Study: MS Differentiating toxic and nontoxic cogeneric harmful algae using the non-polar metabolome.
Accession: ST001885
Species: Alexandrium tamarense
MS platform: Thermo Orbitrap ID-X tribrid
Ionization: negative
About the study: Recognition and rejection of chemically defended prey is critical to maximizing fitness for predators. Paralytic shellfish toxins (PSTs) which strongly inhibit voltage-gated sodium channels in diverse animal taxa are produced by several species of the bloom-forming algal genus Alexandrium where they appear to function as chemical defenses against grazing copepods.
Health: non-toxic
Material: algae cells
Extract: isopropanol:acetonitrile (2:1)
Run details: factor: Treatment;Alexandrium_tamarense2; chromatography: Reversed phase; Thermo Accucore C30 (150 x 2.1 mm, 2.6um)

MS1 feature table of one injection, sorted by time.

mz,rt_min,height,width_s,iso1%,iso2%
877.693,6.71,3.9e5,8,63,24
903.709,6.71,2.8e5,5,66,26
1988.437,6.71,2.3e5,3,64,32
971.720,6.71,1.8e5,6,55,-
1024.708,6.72,1.2e6,5,69,26
1270.825,6.72,6.1e5,4,88,31
946.692,6.72,5.3e5,4,61,27
724.610,6.72,4.1e5,3,48,-
973.735,6.72,3.1e5,6,50,24
999.751,6.72,2.1e5,6,-,-
1844.287,6.72,2.0e5,2,-,-
1021.736,6.73,2.2e5,4,73,32
1045.805,6.74,4.4e5,5,64,25
1103.745,6.75,8.1e5,3,70,21
856.689,6.75,4.2e5,4,55,19
903.636,6.75,3.2e5,3,48,-
1813.271,6.75,1.8e5,2,117,-
1001.697,6.76,5.7e5,3,59,-
1045.532,6.76,5.1e5,3,76,42
1003.713,6.76,4.6e5,3,61,-
829.684,6.76,2.1e5,4,-,-
1245.826,6.76,2.0e5,3,77,26
861.683,6.77,7.9e5,3,57,13
1409.895,6.77,6.9e5,3,85,43
720.371,6.77,2.9e5,3,37,-
1071.820,6.77,1.9e5,3,72,-
887.699,6.78,1.1e6,3,57,21
1102.763,6.78,2.7e5,4,35,-
969.536,6.78,1.9e5,3,74,-
1543.386,6.79,2.5e5,3,148,-
939.715,6.79,2.4e5,4,61,-
1281.832,6.80,4.6e5,4,70,28
1309.863,6.80,3.9e5,3,79,40
905.640,6.80,3.3e5,4,74,28
1033.724,6.81,2.7e5,4,60,22
965.731,6.81,2.0e5,6,79,-
1193.750,6.82,5.1e5,3,95,33
1005.756,6.83,7.0e5,3,69,26
855.709,6.83,4.2e5,3,76,22
693.615,6.83,3.5e5,3,42,-
991.746,6.83,3.0e5,3,56,-
815.575,6.83,2.8e5,3,59,-
955.740,6.83,2.7e5,5,86,30
738.626,6.83,2.2e5,3,-,-
719.692,6.83,1.7e5,3,59,-
1023.773,6.83,1.7e5,4,59,-
1093.719,6.83,1.6e5,3,-,-
684.547,6.84,7.4e5,3,-,-
717.713,6.84,4.4e5,8,61,-
977.710,6.84,4.3e5,6,60,-
805.766,6.84,2.0e5,6,54,-
957.683,6.84,1.9e5,6,71,-
689.682,6.84,1.7e5,7,44,-
701.549,6.84,1.7e5,4,-,-
1048.533,6.85,3.8e5,3,30,-
711.559,6.85,2.6e5,3,-,-
641.536,6.85,1.9e5,2,-,-
775.755,6.85,1.8e5,10,63,-
805.657,6.85,1.8e5,3,-,-
509.495,6.85,1.8e5,6,33,-
1183.768,6.86,5.5e5,3,79,30
1171.732,6.86,5.0e5,4,83,-
1177.794,6.86,4.3e5,3,75,27
607.578,6.86,4.0e5,3,47,-
1618.406,6.86,3.7e5,3,133,108
1196.842,6.86,3.1e5,4,83,24
914.731,6.86,1.7e5,3,-,-
1027.725,6.87,6.1e5,7,78,-
293.176,6.87,3.8e5,53,28,-
1335.879,6.87,3.5e5,4,80,-
747.724,6.87,3.4e5,10,68,-
926.723,6.87,3.0e5,5,56,-
917.652,6.87,1.9e5,3,67,-
1107.746,6.87,1.7e5,3,-,-
1617.404,6.88,2.2e5,4,-,-
905.725,6.89,1.0e6,5,61,19
1222.857,6.89,7.7e5,4,74,31
805.693,6.90,4.0e5,4,47,-
1132.769,6.90,1.8e5,4,-,-
1077.762,6.91,5.6e5,5,79,-
1029.730,6.91,3.0e5,5,56,-
1210.858,6.92,4.1e5,4,115,38
231.932,6.92,2.7e5,13,-,-
915.730,6.92,2.2e5,4,54,-
1053.741,6.92,2.0e5,8,-,-
1205.825,6.93,3.6e5,3,102,36
1052.791,6.93,2.0e5,7,59,-
1012.761,6.93,1.7e5,3,53,-
1031.744,6.93,4.9e5,3,54,-
859.751,6.93,3.2e5,3,61,-
959.699,6.93,2.2e5,6,73,-
1236.873,6.94,8.3e5,3,84,28
894.370,6.94,6.7e5,3,41,13
158.975,6.94,6.6e5,4,-,-
1223.912,6.94,2.9e5,3,36,-
827.677,6.94,2.6e5,4,-,-
885.767,6.94,2.4e5,4,48,-
1222.909,6.94,2.3e5,4,-,-
1054.806,6.95,1.7e5,4,-,-
953.710,6.97,1.9e5,7,54,-
1080.822,6.97,1.8e5,4,-,-
985.715,6.99,2.3e5,7,73,24
1003.746,6.99,2.2e5,3,48,-
1262.940,6.99,1.9e5,4,89,39
752.641,6.99,1.7e5,3,51,-
1014.775,7.00,2.0e5,3,72,-
1036.783,7.00,1.7e5,3,96,33
1040.791,7.01,8.4e5,3,76,26
1537.900,7.01,5.4e5,3,109,66
889.714,7.01,3.0e5,3,59,-
829.693,7.01,2.3e5,4,50,-
944.735,7.02,4.9e5,4,73,27
993.762,7.02,4.2e5,3,76,20
967.746,7.02,2.3e5,3,57,-
1121.750,7.03,5.3e5,3,67,32
1094.838,7.04,2.9e5,4,81,28
748.403,7.04,2.3e5,3,36,-
945.683,7.05,5.8e5,4,65,22
1185.783,7.05,4.0e5,4,77,32
831.709,7.05,2.6e5,4,48,24
924.731,7.05,2.0e5,4,67,-
1147.765,7.05,1.9e5,4,71,35
1105.794,7.06,3.8e5,4,63,25
1131.776,7.06,1.6e5,3,78,-
1028.791,7.07,5.1e5,4,59,26
1231.840,7.08,3.1e5,4,109,49
1111.768,7.09,2.1e5,4,89,40
1099.732,7.09,1.7e5,3,49,-
958.751,7.10,2.1e5,4,69,30
1108.853,7.10,1.9e5,4,71,28
1034.789,7.11,4.5e5,7,59,25
712.578,7.12,1.7e5,3,-,-
933.756,7.13,8.1e5,3,58,18
713.574,7.13,6.4e5,3,46,-
926.746,7.13,3.7e5,3,64,23
609.594,7.13,3.2e5,3,53,-
881.724,7.13,2.2e5,4,83,-
887.783,7.14,2.2e5,4,53,-
957.725,7.14,1.9e5,5,78,-
1148.810,7.15,2.1e5,4,64,24
759.760,7.15,1.8e5,13,-,-
1060.768,7.16,4.8e5,4,73,29
944.735,7.16,3.0e5,4,61,23
913.798,7.16,1.7e5,4,63,-
1565.932,7.18,4.3e5,3,94,65
981.741,7.18,3.4e5,6,60,-
1108.853,7.22,3.0e5,4,84,30
922.402,7.23,4.0e5,3,50,-
158.975,7.23,3.1e5,4,-,-
1465.900,7.23,2.0e5,4,100,46
958.751,7.24,1.9e5,3,69,-
928.762,7.25,2.3e5,4,55,-
1624.151,7.27,5.2e5,4,99,54
1082.838,7.28,3.9e5,9,75,29
780.673,7.28,2.1e5,4,51,-
1056.822,7.28,1.8e5,4,78,26
1091.845,7.28,1.7e5,4,72,34
749.678,7.29,3.6e5,4,49,14
1113.784,7.30,3.1e5,4,80,26
978.777,7.30,1.8e5,4,67,-
878.746,7.36,2.5e5,3,56,21
248.961,7.37,2.9e5,6,-,-
1097.857,7.37,1.9e5,4,56,-
859.668,7.39,1.7e5,3,55,-
1011.773,7.40,2.7e5,3,56,28
873.683,7.41,2.5e5,3,52,-
1449.114,7.41,1.9e5,4,91,43
1108.854,7.45,2.1e5,4,74,36
1588.086,7.48,2.5e5,4,93,47
1411.959,7.49,7.7e5,4,100,52
1453.932,7.49,3.3e5,4,117,49
904.762,7.50,1.7e5,3,84,-
880.741,7.52,4.9e5,4,62,-
1635.167,7.52,2.3e5,4,106,73
1488.054,7.55,2.8e5,4,91,44
1514.070,7.56,2.7e5,4,102,54
1477.146,7.61,5.2e5,4,100,49
1503.161,7.61,3.0e5,4,85,56
1451.130,7.61,1.7e5,4,81,40
906.778,7.63,2.6e5,4,60,15
1435.993,7.65,2.9e5,4,116,60
1540.085,7.67,2.3e5,5,95,56
1502.069,7.67,1.9e5,5,96,50
1019.845,7.70,7.2e5,3,62,25
1616.116,7.70,3.1e5,4,99,49
1481.963,7.70,2.0e5,3,85,67
1439.990,7.71,4.8e5,3,98,48
995.736,7.75,2.5e5,5,63,23
1516.086,7.80,7.1e5,5,104,48
1542.100,7.81,1.9e5,5,98,73
1530.100,7.91,1.8e5,6,92,44
1519.192,7.94,2.4e5,4,90,53
747.609,7.95,3.7e5,4,44,-
1363.992,8.01,2.0e5,3,81,-
1644.170,8.04,3.5e5,4,102,50
1544.117,8.05,1.7e5,5,117,62
299.099,8.28,6.5e5,87,10,8
949.751,8.28,2.3e5,5,73,24
345.104,8.29,3.1e5,62,12,-
257.052,8.29,2.3e5,7,-,-
